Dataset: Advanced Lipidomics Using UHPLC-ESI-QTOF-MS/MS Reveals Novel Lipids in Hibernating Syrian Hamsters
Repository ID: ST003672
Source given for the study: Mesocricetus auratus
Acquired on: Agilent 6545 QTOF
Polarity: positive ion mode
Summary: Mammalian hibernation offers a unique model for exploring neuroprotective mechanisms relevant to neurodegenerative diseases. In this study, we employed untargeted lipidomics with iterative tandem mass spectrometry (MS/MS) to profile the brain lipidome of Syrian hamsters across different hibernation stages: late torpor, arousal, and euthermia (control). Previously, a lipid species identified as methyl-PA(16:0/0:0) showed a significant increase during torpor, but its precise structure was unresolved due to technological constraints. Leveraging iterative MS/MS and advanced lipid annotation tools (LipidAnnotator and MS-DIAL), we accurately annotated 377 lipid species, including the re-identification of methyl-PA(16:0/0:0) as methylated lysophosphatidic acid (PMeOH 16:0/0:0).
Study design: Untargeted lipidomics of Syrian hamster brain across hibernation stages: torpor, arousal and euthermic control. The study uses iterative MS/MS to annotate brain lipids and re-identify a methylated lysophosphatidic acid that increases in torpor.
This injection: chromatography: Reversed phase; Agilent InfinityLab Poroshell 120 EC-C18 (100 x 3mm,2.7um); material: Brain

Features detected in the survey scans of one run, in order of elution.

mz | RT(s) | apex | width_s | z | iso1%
409.321 | 262 | 2.8e3 | 8 | 1 | 30
367.336 | 263 | 3.0e4 | 4 | 1 | 25
423.335 | 263 | 2.5e3 | 7 | - | -
790.558 | 264 | 4.7e3 | 5 | 1 | 44
635.463 | 264 | 2.3e3 | 4 | 1 | 48
788.543 | 264 | 9.7e3 | 4 | 1 | 43
371.316 | 264 | 4.6e3 | 22 | 1 | 26
749.551 | 265 | 2.5e3 | 6 | - | -
401.342 | 267 | 1.8e5 | 4 | 1 | 24
823.658 | 267 | 2.4e4 | 3 | 1 | 46
423.327 | 267 | 3.1e3 | 4 | 1 | 30
807.557 | 268 | 2.1e3 | 23 | - | -
449.337 | 269 | 3.6e3 | 56 | - | -
788.543 | 272 | 7.1e3 | 5 | 1 | 42
399.326 | 274 | 4.9e3 | 4 | - | -
764.544 | 274 | 6.9e3 | 9 | 1 | 43
748.548 | 275 | 8.2e3 | 6 | 1 | 41
763.559 | 276 | 2.5e3 | 5 | - | -
746.533 | 280 | 3.5e3 | 10 | - | -
788.544 | 282 | 6.9e3 | 3 | 1 | 41
806.554 | 282 | 4.3e3 | 31 | - | -
790.559 | 283 | 4.7e3 | 10 | 1 | 44
581.452 | 283 | 6.4e3 | 4 | 1 | 36
369.428 | 284 | 2.4e3 | 50 | - | -
368.425 | 286 | 8.1e3 | 53 | - | -
779.556 | 287 | 2.1e3 | 11 | 1 | 51
763.559 | 288 | 3.5e3 | 5 | - | -
817.258 | 289 | 5.0e3 | 3 | 1 | 70
776.232 | 289 | 4.5e3 | 3 | 1 | 66
772.549 | 291 | 4.6e3 | 7 | 1 | 48
761.544 | 293 | 2.1e3 | 7 | 1 | 53
591.473 | 294 | 3.5e3 | 5 | 1 | 39
776.581 | 297 | 8.8e4 | 5 | 1 | 44
834.632 | 297 | 2.8e3 | 5 | 1 | 50
798.562 | 297 | 6.1e3 | 5 | 1 | 44
338.342 | 299 | 5.0e3 | 4 | - | -
802.595 | 302 | 7.0e3 | 7 | 1 | 51
815.560 | 302 | 3.2e3 | 7 | 1 | 48
850.628 | 302 | 6.5e3 | 8 | 1 | 49
654.577 | 302 | 5.8e3 | 7 | 1 | 51
1065.041 | 302 | 2.2e3 | 5 | 2 | 122
638.583 | 306 | 4.7e3 | 8 | 1 | 46
409.326 | 306 | 2.1e3 | 5 | - | -
764.544 | 307 | 2.5e3 | 8 | - | -
748.548 | 308 | 3.0e3 | 12 | - | -
636.567 | 310 | 4.7e3 | 4 | 1 | 39
800.577 | 311 | 2.7e3 | 8 | - | -
850.628 | 311 | 7.8e3 | 3 | 1 | 46
814.557 | 311 | 6.1e3 | 5 | - | -
776.581 | 312 | 1.1e5 | 6 | 1 | 43
792.576 | 312 | 1.0e5 | 4 | 1 | 43
834.632 | 312 | 5.0e3 | 4 | 1 | 52
818.590 | 312 | 3.3e3 | 14 | - | -
798.561 | 312 | 6.0e3 | 6 | 1 | 43
802.595 | 318 | 5.4e3 | 10 | 1 | 49
774.565 | 318 | 3.9e4 | 9 | - | -
775.568 | 322 | 1.6e4 | 9 | - | -
850.250 | 328 | 2.2e3 | 5 | 1 | 85
891.277 | 328 | 2.9e3 | 4 | 1 | 81
941.476 | 332 | 2.7e3 | 6 | 2 | 100
657.235 | 332 | 5.7e3 | 5 | 1 | 32
952.467 | 332 | 2.2e3 | 6 | 2 | 99
774.565 | 335 | 1.7e4 | 7 | 1 | 46
820.606 | 338 | 3.3e3 | 21 | - | -
367.336 | 343 | 5.0e3 | 5 | 1 | 31
804.611 | 347 | 5.3e3 | 5 | 1 | 47
429.373 | 348 | 3.6e3 | 4 | - | -
774.564 | 352 | 5.8e3 | 5 | 1 | 43
675.543 | 355 | 2.5e3 | 5 | 1 | 36
222.112 | 359 | 6.3e3 | 174 | - | -
776.580 | 367 | 1.7e4 | 6 | 1 | 43
820.606 | 367 | 6.1e3 | 5 | 1 | 50
804.611 | 368 | 5.4e3 | 7 | 1 | 44
1568.864 | 372 | 2.1e3 | 5 | 1 | 76
589.461 | 374 | 4.8e3 | 25 | - | -
802.595 | 377 | 3.2e3 | 15 | 1 | 56
383.331 | 379 | 8.6e3 | 5 | 1 | 28
744.597 | 384 | 2.7e3 | 5 | 1 | 47
752.522 | 391 | 2.8e3 | 5 | 1 | 50
793.549 | 391 | 2.6e3 | 5 | - | -
678.507 | 396 | 3.3e3 | 7 | - | -
719.533 | 396 | 4.3e3 | 6 | 1 | 49
728.603 | 398 | 8.3e3 | 5 | 1 | 51
750.585 | 398 | 3.6e3 | 6 | 1 | 46
385.347 | 401 | 2.4e4 | 6 | 1 | 28
728.522 | 403 | 3.6e3 | 5 | - | -
769.549 | 404 | 2.6e3 | 6 | 1 | 53
577.519 | 418 | 3.0e3 | 9 | 1 | 52
111.092 | 418 | 5.3e3 | 277 | - | -
130.159 | 426 | 2.1e3 | 175 | - | -
640.587 | 432 | 4.9e3 | 22 | 1 | 41
725.557 | 433 | 4.9e3 | 7 | 1 | 44
759.565 | 433 | 3.0e3 | 4 | 1 | 47
443.305 | 434 | 3.4e3 | 16 | - | -
457.321 | 434 | 2.3e3 | 16 | - | -
733.549 | 434 | 2.8e3 | 6 | 1 | 40
703.576 | 435 | 1.2e5 | 6 | 1 | 37
369.351 | 435 | 3.6e3 | 11 | - | -
887.563 | 435 | 3.2e3 | 6 | - | -
627.534 | 435 | 8.3e3 | 7 | 1 | 45
